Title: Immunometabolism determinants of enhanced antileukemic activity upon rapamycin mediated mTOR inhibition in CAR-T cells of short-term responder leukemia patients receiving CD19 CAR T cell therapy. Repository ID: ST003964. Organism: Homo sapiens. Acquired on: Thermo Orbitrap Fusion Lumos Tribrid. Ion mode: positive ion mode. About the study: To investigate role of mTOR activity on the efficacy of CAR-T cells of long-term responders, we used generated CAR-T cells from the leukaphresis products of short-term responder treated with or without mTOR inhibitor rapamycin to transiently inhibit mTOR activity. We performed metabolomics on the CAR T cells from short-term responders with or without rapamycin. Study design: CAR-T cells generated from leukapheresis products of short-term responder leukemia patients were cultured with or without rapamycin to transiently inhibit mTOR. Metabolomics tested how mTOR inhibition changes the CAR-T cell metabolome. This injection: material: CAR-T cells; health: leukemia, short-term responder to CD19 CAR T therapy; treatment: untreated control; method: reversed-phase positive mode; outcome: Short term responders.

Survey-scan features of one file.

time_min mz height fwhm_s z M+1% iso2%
12.40 401.178 1.2e6 18 - - -
12.40 396.223 7.2e5 16 - - -
12.40 293.137 4.8e5 107 - - -
12.40 225.185 3.9e5 27 - - -
12.41 470.259 4.2e5 15 - - -
12.42 475.215 5.9e5 12 - - -
12.42 335.184 5.0e5 89 - - -
12.42 268.191 4.7e5 4 - - -
12.42 383.168 4.1e5 60 - - -
12.42 500.343 3.4e5 4 - - -
12.42 528.301 3.2e5 10 - - -
12.43 243.159 7.8e5 5 - - -
12.43 256.191 4.7e5 5 - - -
12.43 238.180 4.2e5 4 - - -
12.43 254.248 3.1e5 3 - - -
12.44 272.258 9.0e5 4 - - -
12.45 440.322 4.7e5 6 - - -
12.45 163.075 3.4e5 12 - - -
12.45 288.254 3.0e5 8 - - -
12.46 200.237 7.9e5 5 - - -
12.46 255.195 4.3e5 15 - - -
12.46 370.192 3.2e5 40 - - -
12.47 344.207 1.0e6 6 - - -
12.47 349.162 4.7e5 9 - - -
12.47 392.264 4.0e5 30 - - -
12.47 338.217 3.0e5 6 - - -
12.48 167.143 4.4e5 8 - - -
12.48 288.290 3.7e5 3 - - -
12.48 417.210 3.5e5 64 - - -
12.49 311.222 1.3e6 23 1 28 -
12.49 351.215 9.2e5 52 1 24 -
12.49 529.262 5.3e5 39 - - -
12.50 261.110 5.0e5 5 - - -
12.51 444.228 4.3e5 65 - - -
12.51 288.217 2.9e5 21 - - -
12.54 557.220 6.8e5 4 - - -
12.54 271.190 5.3e5 11 - - -
12.54 386.187 4.6e5 20 - - -
12.55 214.253 1.2e6 4 1 22 -
12.55 552.265 4.8e5 4 1 49 -
12.56 293.174 9.0e5 33 - - -
12.56 304.212 3.4e5 40 - - -
12.58 258.206 5.0e5 4 - - -
12.59 240.196 5.2e5 4 - - -
12.59 409.184 3.3e5 97 - - -
12.60 295.170 1.2e6 61 1 17 -
12.60 230.248 8.2e5 4 - - -
12.61 151.148 3.2e5 4 - - -
12.61 149.023 3.0e5 5 - - -
12.62 199.169 1.2e6 65 - - -
12.62 297.186 7.5e5 57 - - -
12.62 378.249 3.0e5 43 - - -
12.63 297.170 9.1e5 9 - - -
12.63 263.164 8.1e5 7 - - -
12.64 313.181 4.9e5 49 - - -
12.66 460.223 3.1e5 37 - - -
12.66 274.201 3.0e5 10 - - -
12.66 475.251 3.0e5 28 - - -
12.69 192.138 4.3e5 4 - - -
12.69 483.353 3.6e5 5 - - -
12.70 500.379 1.8e6 6 1 26 -
12.70 239.201 5.1e5 26 - - -
12.70 591.299 4.2e5 64 - - -
12.70 227.164 3.6e5 26 - - -
12.71 291.196 1.1e6 9 - - -
12.71 344.243 8.1e5 16 - - -
12.71 362.181 4.1e5 5 - - -
12.71 395.168 3.1e5 75 - - -
12.73 511.289 3.1e5 10 - - -
12.74 273.188 8.6e5 57 - - -
12.74 575.303 6.3e5 35 - - -
12.75 349.199 1.3e6 38 1 26 -
12.75 327.217 5.3e5 55 - - -
12.75 229.180 4.7e5 5 - - -
12.75 439.194 3.9e5 84 - - -
12.76 429.248 5.8e5 4 - - -
12.76 451.231 5.6e5 7 - - -
12.76 183.174 3.6e5 48 - - -
12.77 211.169 1.3e6 6 - - -
12.77 193.159 8.6e5 6 - - -
12.77 558.384 3.9e5 4 - - -
12.77 502.269 3.6e5 43 - - -
12.77 300.181 3.3e5 26 - - -
12.78 301.075 1.7e6 4 1 21 -
12.78 175.148 7.1e5 6 - - -
12.78 302.233 6.7e5 31 - - -
12.78 191.143 4.1e5 20 - - -
12.79 293.109 6.7e5 4 - - -
12.79 557.179 4.7e5 3 - - -
12.80 251.201 1.5e6 8 1 21 -
12.80 257.175 1.1e6 6 - - -
12.80 203.143 3.0e5 16 - - -
12.80 475.215 2.9e5 14 - - -
12.81 203.179 3.0e5 9 - - -
12.82 411.237 5.1e5 110 - - -
12.82 483.294 3.1e5 4 - - -
12.83 302.306 1.1e6 4 - - -
12.83 316.175 4.3e5 64 - - -
12.83 426.306 4.1e5 4 - - -
12.84 343.188 8.5e5 4 - - -
